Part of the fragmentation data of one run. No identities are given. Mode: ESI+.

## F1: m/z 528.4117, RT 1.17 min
133.0892 80
221.1548 76
279.2365 76
315.2248 130
335.2865 109
343.2666 73
371.2265 98
395.3520 129
405.9595 80
439.3618 142
457.3475 70
457.3697 157
475.3601 182
475.3777 490
475.4142 92
493.3855 559
511.3948 915
528.4081 999

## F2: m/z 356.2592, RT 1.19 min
59.0623 109
91.0559 81
103.0762 29
141.0397 101
157.1045 142
159.1110 36
279.2230 331
283.1075 238
303.2162 543
321.2123 51
321.2300 51
339.1519 157
339.1701 157
339.2360 999
339.2587 104
339.2891 209
356.2550 310

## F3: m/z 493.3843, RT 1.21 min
97.0752 82
107.0930 70
116.9664 73
229.1922 103
239.0070 210
252.0770 189
299.2425 117
307.1151 238
308.1147 89
364.1693 544
373.0005 131
420.2339 330
439.3875 142
457.3592 145
475.3645 333
476.2914 296
476.3157 286
493.3873 999

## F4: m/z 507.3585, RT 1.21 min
111.0928 82
116.9859 45
195.0366 340
227.1294 173
342.9964 58
446.9891 22
472.3479 204
489.3328 23
507.3654 999

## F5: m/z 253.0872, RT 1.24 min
59.0631 331
88.9358 18
114.9514 22
116.9679 550
134.9782 64
152.9872 27
195.0354 999
253.0880 91

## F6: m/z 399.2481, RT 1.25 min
59.0629 61
98.9876 45
101.0981 43
119.0850 160
133.0656 65
135.0845 69
136.0827 46
158.1047 44
199.0732 227
207.0980 62
208.1007 61
209.1075 90
256.9602 104
264.1324 56
265.1368 67
299.1620 314
338.9669 276
399.2436 999

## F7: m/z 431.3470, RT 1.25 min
59.0629 594
59.0856 8
114.9539 7
116.9663 52
152.9904 9
195.0342 125
195.0562 7
229.1986 10
237.0822 223
271.2024 30
339.2611 9
387.2429 20
395.3341 20
413.2791 10
413.3037 55
413.3479 10
414.2857 15
431.3452 999

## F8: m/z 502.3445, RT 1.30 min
119.0868 43
133.1018 30
169.1274 48
203.1747 39
245.2284 36
263.2342 40
281.2458 38
299.2564 38
330.2823 31
361.2715 999
441.9724 42
443.2570 37
449.3513 35
467.3334 31
467.3673 68
485.3543 30
485.3821 155
493.8329 95

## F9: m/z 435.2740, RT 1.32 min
193.0142 622
195.0344 28
211.0241 24
241.1718 31
253.0896 84
282.2165 22
305.1401 999
314.9851 398
323.1365 92
323.1515 71
332.9962 30
374.9286 38
375.0129 121
375.2006 51
389.3307 26
417.3268 61
417.3445 27
435.2773 55

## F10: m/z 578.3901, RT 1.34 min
104.1068 21
184.0732 154
502.3287 58
520.3376 999
578.3895 124

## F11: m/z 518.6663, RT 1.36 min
86.0940 72
98.9909 77
146.1000 376
184.0706 475
184.0865 475
455.1761 498
458.2786 999
483.3484 769

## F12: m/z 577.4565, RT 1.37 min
59.0635 441
195.0385 185
337.2698 41
383.3390 58
395.3004 88
457.2552 32
474.1933 64
478.2124 64
480.3737 97
497.4271 33
517.2513 302
517.2802 67
559.4545 35
575.5552 106
577.4597 999

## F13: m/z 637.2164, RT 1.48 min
59.0632 106
217.0189 12
291.2321 9
292.2285 8
443.3084 31
517.3336 9
517.3578 8
520.3327 10
533.1825 11
533.2030 10
559.3634 37
577.1097 10
577.1894 10
577.3757 123
619.4290 25
620.4425 56
635.2028 9
637.2180 999

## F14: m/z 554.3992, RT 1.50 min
125.0001 16
184.0732 458
223.1688 16
239.1602 15
263.2337 13
279.2346 28
357.2762 18
403.3468 15
413.2633 21
457.3457 13
465.3732 15
478.3251 35
483.3884 12
496.3401 999
501.3919 82
501.4266 18
519.4030 154
537.4156 131

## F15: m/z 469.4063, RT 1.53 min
85.0300 35
119.0850 26
133.1025 34
135.1151 27
149.1308 31
263.2337 41
291.2306 199
309.2357 35
331.3354 42
349.1661 160
349.3451 106
367.3586 151
387.3573 42
397.3450 140
405.3749 59
415.3549 931
433.3666 999
451.3736 167

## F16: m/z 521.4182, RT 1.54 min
104.1094 200
105.1106 55
116.9675 73
124.9986 61
184.0727 999
185.0764 288
195.0358 526
232.9806 75
357.1597 48
391.3535 66
405.3664 67
461.1990 111
467.3907 67
485.4086 66
503.3338 364
503.4072 116
519.6923 57
521.4138 554

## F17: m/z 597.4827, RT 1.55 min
59.0630 158
117.0117 25
195.0309 17
195.0438 22
360.0902 17
403.2063 20
403.3088 15
416.1526 31
498.3485 15
517.3361 32
523.1245 26
524.1053 181
535.2802 62
537.2594 18
580.1707 300
580.2198 30
580.4181 13
597.4770 999

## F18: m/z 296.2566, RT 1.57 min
88.0775 137
116.9690 474
117.9686 109
134.9760 106
149.0239 999
166.0060 165
184.0155 210
195.0348 237
196.0429 153
197.0471 102
205.0883 209
219.1880 81
222.0808 82
237.0843 84
238.0868 267
240.0708 368
279.1604 91
296.2554 639

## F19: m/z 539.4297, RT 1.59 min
223.1745 62
293.2378 59
343.2624 53
372.2933 51
375.3556 92
379.2883 122
391.3447 85
393.3714 72
405.3725 54
467.4008 66
468.3933 90
479.2612 83
485.3901 188
486.4044 74
503.4049 367
504.4122 362
521.4198 999
522.4232 213

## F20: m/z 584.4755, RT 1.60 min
100.1107 353
195.0347 437
297.1272 560
298.1208 439
299.1372 254
371.0626 283
371.2411 270
372.0639 243
421.2273 287
497.3215 281
497.3501 999
524.3466 401
525.2415 525
531.4256 339
549.4538 802
566.2527 366
567.4481 279
567.4659 350

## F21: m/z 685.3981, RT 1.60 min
299.1387 11
429.0839 13
491.3684 999
564.9453 15
685.4079 32

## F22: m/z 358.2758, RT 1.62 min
100.0776 37
152.0611 46
154.0256 12
185.0957 12
196.9164 12
245.2275 28
256.9641 208
274.9766 39
282.2867 39
297.9940 15
299.3391 11
300.2890 999
300.3195 15
317.1785 47
341.0918 362
341.2490 110
341.3088 49
358.2744 82

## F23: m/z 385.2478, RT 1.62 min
58.8900 31
58.8965 12
59.0630 999
123.0831 13
217.0173 12
368.3162 15
368.3596 38
385.2481 733

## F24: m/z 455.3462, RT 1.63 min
59.0626 506
150.0231 39
177.1079 28
195.0395 29
232.9730 64
261.1004 17
314.2765 389
349.0794 20
402.3394 159
438.3558 221
455.3461 999

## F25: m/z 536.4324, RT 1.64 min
104.1097 64
184.0741 143
281.0504 62
300.2897 116
369.2862 72
401.3026 85
405.3006 120
419.3062 69
460.1838 91
465.3627 77
465.3825 132
476.2146 70
477.2212 244
483.3679 81
483.3940 140
501.3920 999
519.4005 915
519.4448 61

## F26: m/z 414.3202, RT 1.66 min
71.0881 35
85.1025 24
89.0614 46
121.0646 171
133.0868 66
147.0796 22
165.0914 173
177.1113 30
183.1004 26
209.1178 53
247.2068 50
271.1541 999
291.2340 63
293.1766 18
294.1790 27
396.0260 20
397.2935 978
414.3183 599

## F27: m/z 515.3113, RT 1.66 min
86.0984 16
100.1138 13
104.1092 96
162.9496 30
195.0338 36
203.0488 15
236.9814 14
240.0994 52
260.9225 30
295.2006 14
419.1816 38
419.2620 15
431.1942 22
475.1943 23
478.2583 22
478.3298 158
485.7710 51
515.3121 999

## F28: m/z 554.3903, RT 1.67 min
104.1078 46
184.0737 159
313.2732 10
478.3273 89
496.3375 999
554.3872 115

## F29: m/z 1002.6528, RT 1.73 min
104.1080 15
459.2386 18
478.3401 15
496.3402 82
497.3434 13
518.3219 228
519.3336 11
534.2946 142
536.2924 20
544.3441 12
613.4443 8
614.4487 64
790.4302 10
808.4327 11
808.4677 22
984.4644 20
991.6749 122
1002.6523 999

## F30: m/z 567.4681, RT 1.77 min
119.0869 117
195.0345 387
372.0582 106
373.1932 115
464.2213 116
487.3423 100
507.2778 843
507.3318 999
508.2808 83
509.3042 217
522.3545 284
531.4328 120
531.4572 98
532.4417 613
549.4512 387
550.2893 149
550.4365 209
567.4671 437

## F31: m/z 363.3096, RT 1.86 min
59.0625 105
89.0610 75
116.9709 49
133.0828 79
151.0951 28
177.1174 152
195.0444 32
195.1213 607
195.1391 95
217.0246 101
242.9522 160
260.9954 37
286.2209 154
303.2101 119
328.2723 41
346.0237 148
363.3048 999

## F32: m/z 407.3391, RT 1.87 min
88.0793 146
149.0447 379
153.9913 257
207.0346 298
208.0304 523
224.0665 465
239.1518 400
281.0584 347
282.0507 696
298.0718 671
325.2069 840
325.2361 514
325.2441 467
346.9742 386
347.0426 193
347.1649 289
347.1811 999
371.2865 299

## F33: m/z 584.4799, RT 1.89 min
195.0399 96
251.2007 404
286.1288 115
297.1142 120
297.1260 117
297.2391 109
298.1306 398
299.1372 297
315.2554 125
371.2770 106
391.3598 335
407.3163 177
513.4230 125
531.4402 553
549.4489 967
567.2343 118
567.4522 608
584.4724 999

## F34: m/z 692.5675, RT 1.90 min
100.1133 683
184.0633 22
217.0170 568
411.0411 746
412.0319 100
412.0561 267
497.3716 147
498.2753 367
498.3194 73
552.3347 193
631.4375 83
632.4030 502
632.4366 999
656.4377 211
675.3973 86

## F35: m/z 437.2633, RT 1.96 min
59.0629 111
195.0343 15
256.9590 112
274.9690 24
316.9819 39
319.1942 999
320.1975 33
337.1925 20
337.2094 53
377.1543 81
377.2452 142
377.2596 53
378.2268 21
378.2471 17
379.2093 50
379.2303 53
419.3564 15
420.2806 138

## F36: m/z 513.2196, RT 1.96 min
146.8724 27
184.0749 51
185.0755 45
186.0773 56
187.0764 26
195.0349 89
232.9827 212
247.1647 32
319.1942 223
327.2069 40
418.3643 34
460.3835 57
460.4006 30
478.4037 60
495.3608 37
496.4032 77
496.4186 43
513.2217 999

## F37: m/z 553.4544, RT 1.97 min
59.0626 203
235.1530 19
279.0944 32
332.1449 11
490.4261 42
493.1720 84
493.2025 84
493.3246 77
518.4194 43
536.3956 102
536.4276 29
553.4532 999

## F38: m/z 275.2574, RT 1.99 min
57.0742 92
89.0595 154
98.9744 200
107.0796 84
112.0152 129
113.9526 348
131.9639 140
154.9763 594
174.0061 54
192.9543 57
217.0217 999
256.9815 522
275.2613 270

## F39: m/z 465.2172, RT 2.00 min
165.0514 217
195.0319 131
220.1254 340
223.1727 224
224.1728 196
235.1490 999
299.1215 210
313.1392 133
323.2167 135
331.1521 319
394.3253 130
405.1955 302
412.3332 228
421.3231 154
430.3484 194
447.3413 277
448.3438 872
465.2191 565

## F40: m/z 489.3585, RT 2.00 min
195.0348 86
237.0752 88
239.1647 18
239.1814 40
265.1839 28
294.9898 57
321.2447 92
321.2596 31
325.2268 21
431.3033 107
472.3621 50
489.3523 999

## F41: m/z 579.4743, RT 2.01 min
59.0627 182
263.1344 38
325.2107 140
337.1929 34
355.2113 104
385.2961 135
401.3461 37
419.3367 57
480.2997 41
480.3546 71
519.2245 106
521.3262 64
521.4036 64
561.4919 105
562.2823 44
562.4286 44
562.4631 55
579.4669 999

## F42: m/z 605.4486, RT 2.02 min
59.0645 83
116.9694 20
217.0161 653
263.1344 60
309.1057 22
321.1211 30
325.2105 999
325.2480 34
357.2379 31
411.0429 606
437.2738 35
485.2924 36
545.1696 48
545.3607 87
570.4102 20
570.4372 39
588.4182 60
588.4368 50

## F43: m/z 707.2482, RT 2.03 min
104.1099 15
146.8683 12
232.9852 53
251.0025 24
324.9049 178
425.6563 21
427.0097 999
445.0216 156
513.2263 23
513.3464 76
707.2464 999

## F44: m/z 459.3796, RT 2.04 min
59.0628 999
256.9661 142
315.1750 94
339.2179 65
360.9854 67
371.1952 170
399.2395 71
401.1876 265
403.1972 71

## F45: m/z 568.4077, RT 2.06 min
104.1071 28
184.0726 103
492.3469 61
510.3533 999
568.4070 120

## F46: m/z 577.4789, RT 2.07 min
59.0635 41
81.0738 19
119.0881 20
123.1149 17
139.1079 23
147.1195 44
165.1303 40
195.0301 32
279.2314 28
391.3586 31
478.2242 23
517.3629 30
541.4445 67
559.4684 250
560.4257 18
575.6137 31
575.6645 47
577.4747 999

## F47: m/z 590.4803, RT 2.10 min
59.0633 208
184.0756 47
279.2306 85
291.2304 48
385.3540 97
441.3351 73
449.3357 41
457.3680 90
459.3533 73
473.2652 236
510.4202 65
531.4019 55
532.3204 82
532.3411 243
537.4335 47
555.4390 698
572.4462 99
573.4518 999

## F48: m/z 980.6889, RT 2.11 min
393.0472 10
473.2672 115
473.2897 11
530.3694 12
532.3361 999
534.3585 23
815.3700 19
920.5618 21

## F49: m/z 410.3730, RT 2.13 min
59.0628 425
69.0747 13
71.0874 14
113.1319 24
115.0753 23
121.0276 19
149.0234 413
167.0357 38
195.0372 8
261.1479 33
279.1586 65
309.1943 8
375.2493 33
375.2679 14
393.2282 124
393.3105 15
393.3208 24
410.3722 999

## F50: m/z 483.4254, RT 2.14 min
89.0607 264
90.0645 33
133.0858 287
134.0897 93
177.1128 151
178.1140 60
195.1205 33
196.1264 17
239.1491 29
240.1532 16
282.2675 23
283.1743 999
284.0531 15
284.1786 891
465.3948 15
466.3801 524

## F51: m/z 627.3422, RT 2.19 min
59.0627 40
97.0770 401
119.0885 20
195.0377 54
278.2145 40
295.2206 29
295.2305 23
507.3290 60
565.3042 19
567.2900 19
591.4038 57
592.4692 33
592.4798 60
592.4915 33
610.2201 74
610.4655 91
610.5020 33
627.3508 999

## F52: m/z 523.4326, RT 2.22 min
58.8874 44
59.0598 22
67.0571 35
69.0679 12
81.0680 26
86.0963 40
104.1037 128
124.9944 64
147.1207 52
184.0739 999
185.0801 165
195.0313 100
469.3990 124
487.4156 426
505.3502 257
505.3673 32
505.4161 668
523.4356 696

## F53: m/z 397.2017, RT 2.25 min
119.0883 999
135.0822 210
149.0212 259
150.0250 182
195.1194 57
197.1336 111
198.1306 85
199.1237 86
225.1357 61
263.1221 189
277.0353 101
295.1884 87
295.2037 122
296.1978 574
338.9777 149
356.2297 57
380.2079 168
380.3344 118

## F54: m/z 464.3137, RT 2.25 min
70.0712 15
155.0103 14
171.1379 32
223.1696 27
292.3000 227
297.0735 16
310.3078 122
345.2007 13
390.2721 38
401.3452 43
411.3116 18
411.3431 23
429.3369 33
446.2961 63
446.3239 61
447.1232 14
447.3475 31
464.3082 999

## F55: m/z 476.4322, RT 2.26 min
100.1133 291
295.1925 525
296.1993 999
313.2095 56
314.2151 134
355.2076 104
355.2243 84
356.2217 279
356.2425 126
356.2610 50
415.2595 97
416.2484 75
416.2701 64
441.3474 72
441.3628 66
459.2806 90
474.9216 57
476.4276 852

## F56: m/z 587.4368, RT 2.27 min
195.0376 999
263.2334 261
279.2336 293
280.2296 168
281.2465 318
282.2494 378
299.2592 289
300.1387 347
300.2578 188
318.2685 381
331.0487 304
516.4488 152
527.3399 153
534.4718 455
552.4430 432
552.4716 412
570.4691 438
570.4991 199

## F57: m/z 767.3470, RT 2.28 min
116.9672 47
195.0350 377
195.0630 22
237.0810 999
237.1053 24
511.2000 862
529.2173 35
573.4525 113
645.3589 40
649.3682 20
649.4008 120
671.4039 61
682.4048 62
707.3214 84
707.3466 31
707.3923 230
707.4423 63
708.3567 42

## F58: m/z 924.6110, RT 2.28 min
133.0867 35
195.1221 322
217.0224 19
376.1237 15
377.3262 566
394.3510 999
411.0401 137
411.0636 39
412.0472 37
531.2541 18
531.2726 27
546.3487 24
548.2991 12
828.4169 22
924.6013 124

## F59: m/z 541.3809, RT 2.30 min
184.0704 18
195.0390 19
321.2397 42
327.2028 54
347.2466 16
377.2016 18
377.2515 17
395.2456 22
459.1963 21
470.4081 28
481.2820 20
488.4157 39
505.4139 28
505.4341 28
506.4231 139
523.4227 21
524.4365 147
541.3842 999

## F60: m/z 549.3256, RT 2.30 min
119.0862 279
120.0885 107
133.0646 49
134.0679 19
232.9826 38
263.1275 71
264.1314 47
293.0022 12
307.1178 22
308.1218 20
355.2807 99
397.2000 33
398.2046 85
411.1805 19
412.1836 55
489.2194 133
531.2708 16
532.2762 999

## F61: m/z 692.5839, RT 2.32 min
100.1129 161
162.1286 33
217.0224 89
498.3611 212
573.4042 103
573.4377 40
574.4181 55
575.4587 48
607.3979 62
631.4208 78
632.3340 45
632.4294 868
633.4376 130
633.4563 43
634.4247 75
634.4538 95
656.4204 59
692.5797 999

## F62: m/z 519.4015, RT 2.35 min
239.1526 34
239.1803 48
285.1809 25
295.1972 34
295.2244 38
301.2124 138
303.2255 32
385.3200 29
459.1999 304
459.2345 43
459.2839 31
460.2765 59
483.3928 60
501.3833 45
501.4133 33
502.3683 33
502.3867 78
519.4026 999

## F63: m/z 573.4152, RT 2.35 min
195.0362 217
256.9672 51
261.1072 74
279.2301 41
295.2012 24
317.1865 47
369.2838 27
453.1826 999
469.1298 31
471.1742 74
471.1991 202
513.2076 128
513.2480 56
513.3137 199
513.3370 177
531.3715 24
537.4482 82
555.4498 199

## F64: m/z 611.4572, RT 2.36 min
277.2159 52
278.2197 106
279.2317 316
280.2335 326
295.1931 385
296.2281 76
313.2054 92
316.2561 67
403.3589 78
404.3644 162
491.2259 117
524.3680 117
540.4440 134
551.4315 415
558.4583 533
576.4668 999
593.4768 50
594.4764 747

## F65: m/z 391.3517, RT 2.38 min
59.0620 306
59.0718 66
71.0858 34
116.9677 131
117.9737 30
149.0234 556
167.0334 88
177.1418 36
195.0380 237
196.0376 72
197.0342 105
197.0453 98
331.1565 62
356.2792 116
356.3076 39
373.0740 92
373.2327 53
391.3538 999

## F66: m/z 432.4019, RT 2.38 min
83.0857 66
89.0647 54
100.1140 520
119.0851 196
135.0795 110
135.0941 51
195.0320 122
196.0399 116
237.0847 231
238.0894 231
238.1593 40
313.2083 62
396.2821 87
415.2108 523
415.2422 53
415.2617 142
415.2919 124
432.4045 999

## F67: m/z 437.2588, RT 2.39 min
59.0628 267
256.9646 334
263.2406 133
265.2517 60
274.9801 100
295.1942 232
311.2805 56
313.1983 67
339.2957 146
355.2374 71
355.2813 119
357.2913 116
357.3166 60
377.1977 999
377.2378 49
378.2143 49
395.2051 119
420.2807 52

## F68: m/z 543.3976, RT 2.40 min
86.0940 13
104.1081 91
195.0425 6
195.0612 13
260.9239 15
319.2158 33
321.2398 37
439.0658 19
447.2270 19
472.4203 76
490.4175 10
490.4394 20
506.3505 135
506.3792 46
508.4245 103
526.4575 42
541.6630 32
543.4004 999

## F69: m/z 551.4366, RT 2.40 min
59.0628 202
119.0871 413
120.0879 171
184.0720 242
184.0838 120
237.1637 211
238.1771 149
295.1926 79
309.1376 140
310.1464 118
357.2873 95
413.2011 119
414.2100 120
491.1883 74
491.2602 74
497.4576 75
534.2966 999
551.4354 449

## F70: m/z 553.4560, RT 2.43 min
59.0625 999
59.0738 131
195.0343 105
195.0431 264
210.1419 164
279.2255 568
419.1705 232
518.4594 344

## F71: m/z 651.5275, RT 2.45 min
59.0626 136
184.0709 48
184.0843 21
185.0772 30
457.3282 53
651.5306 999

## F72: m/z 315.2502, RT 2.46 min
59.0663 185
93.0739 233
121.0975 177
121.1138 88
137.1337 94
139.1120 284
185.1198 492
241.1812 999
280.2420 135
287.1414 272
298.2381 278

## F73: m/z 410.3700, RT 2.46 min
57.0715 47
59.0636 133
69.0737 34
71.0875 79
71.1024 21
149.0238 999
167.0336 56
167.0466 32
261.1505 111
279.1555 31
279.1621 47
279.1704 52
350.0628 59
391.9883 37
393.2274 332
393.2789 25
393.3237 106
410.3685 496

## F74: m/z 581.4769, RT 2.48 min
59.0630 114
217.0166 41
238.9985 162
253.0958 49
283.1062 73
295.1136 66
297.1180 44
299.0063 53
370.3463 54
370.3640 83
460.2195 44
461.1647 44
521.2372 134
521.2571 179
522.2357 58
524.3527 105
537.2485 77
581.4772 999

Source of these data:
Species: Homo sapiens
Sample: material: fasted plasma; clinical group: healthy control; method: positive mode QTOF
Study: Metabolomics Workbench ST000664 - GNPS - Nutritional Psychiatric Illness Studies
